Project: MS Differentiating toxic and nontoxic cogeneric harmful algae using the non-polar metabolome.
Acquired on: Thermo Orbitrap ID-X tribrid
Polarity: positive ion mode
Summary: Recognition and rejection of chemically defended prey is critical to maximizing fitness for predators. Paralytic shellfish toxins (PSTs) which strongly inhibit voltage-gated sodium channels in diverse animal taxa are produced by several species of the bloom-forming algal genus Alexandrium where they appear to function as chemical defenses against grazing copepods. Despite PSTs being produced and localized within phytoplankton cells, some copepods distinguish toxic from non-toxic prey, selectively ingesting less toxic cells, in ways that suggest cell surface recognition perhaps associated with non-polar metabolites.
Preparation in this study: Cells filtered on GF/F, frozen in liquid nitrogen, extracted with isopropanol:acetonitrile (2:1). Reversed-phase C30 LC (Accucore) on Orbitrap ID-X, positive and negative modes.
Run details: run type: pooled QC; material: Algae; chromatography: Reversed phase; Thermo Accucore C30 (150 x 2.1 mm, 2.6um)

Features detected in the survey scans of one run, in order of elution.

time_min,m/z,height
6.93,869.558,6.8e5
6.94,901.584,2.4e6
6.94,1178.917,1.4e6
6.94,1693.468,1.2e6
6.94,915.647,1.1e6
6.94,1694.466,1.1e6
6.94,1691.468,8.6e5
6.94,781.633,6.1e5
6.95,1735.537,2.7e6
6.95,834.718,1.9e6
6.95,889.632,1.8e6
6.95,980.770,1.8e6
6.95,744.593,1.7e6
6.95,1734.536,1.5e6
6.95,860.733,1.4e6
6.95,994.786,1.2e6
6.95,931.700,9.7e5
6.95,780.629,7.6e5
6.95,900.729,4.5e6
6.95,954.755,3.8e6
6.95,982.749,2.5e6
6.95,968.770,2.4e6
6.95,898.692,2.0e6
6.95,1192.881,1.6e6
6.95,837.658,9.4e5
6.95,794.687,9.1e5
6.95,1292.384,8.7e5
6.95,905.684,8.6e5
6.95,1008.765,8.3e5
6.95,878.745,7.5e5
6.95,810.718,7.0e5
6.95,796.645,6.2e5
6.96,1030.786,4.4e6
6.96,1044.802,3.1e6
6.96,965.663,3.1e6
6.96,989.742,1.9e6
6.96,988.739,1.8e6
6.96,872.677,1.7e6
6.96,1052.828,7.3e5
6.96,553.440,5.5e5
6.97,948.708,3.8e6
6.97,1007.789,2.7e6
6.97,941.663,2.4e6
6.97,1020.802,2.3e6
6.97,833.706,2.0e6
6.97,946.771,1.6e6
6.97,1082.328,1.1e6
6.97,1016.849,9.3e5
6.97,811.664,9.3e5
6.97,1313.047,8.0e5
6.97,1030.864,8.0e5
6.97,972.707,7.1e5
6.97,1107.323,6.1e5
6.97,768.671,5.9e5
6.97,852.729,5.4e5
6.98,958.750,4.6e6
6.98,978.833,4.5e6
6.98,626.608,3.2e6
6.98,1218.948,2.0e6
6.98,964.739,1.8e6
6.98,1095.323,1.3e6
6.98,1083.329,1.3e6
6.98,926.714,8.7e5
6.98,900.698,8.5e5
6.98,1725.461,8.2e5
6.98,976.818,6.2e5
6.98,631.564,6.1e5
6.98,1778.338,5.6e5
6.98,890.724,5.5e5
6.99,839.616,4.4e6
6.99,822.661,1.9e6
6.99,952.760,1.6e6
6.99,917.579,1.2e6
6.99,810.661,9.6e5
7.00,740.619,6.2e5
7.00,930.755,5.5e5
7.01,1426.371,3.5e6
7.01,808.703,1.8e6
7.01,1808.555,1.3e6
7.01,1573.967,9.9e5
7.01,992.791,8.9e5
7.01,1042.805,6.2e5
7.02,796.682,3.8e6
7.02,910.750,3.5e6
7.02,712.588,2.6e6
7.02,1068.820,1.7e6
7.02,904.760,1.2e6
7.02,892.703,9.3e5
7.02,1769.484,8.7e5
7.02,915.705,7.8e5
7.02,889.689,7.6e5
7.02,928.760,7.1e5
7.02,734.630,6.9e5
7.02,695.561,6.5e5
7.03,884.734,3.2e6
7.03,832.703,2.9e6
7.03,917.663,1.6e6
7.03,940.739,1.0e6
7.03,892.651,8.7e5
7.03,863.674,8.3e5
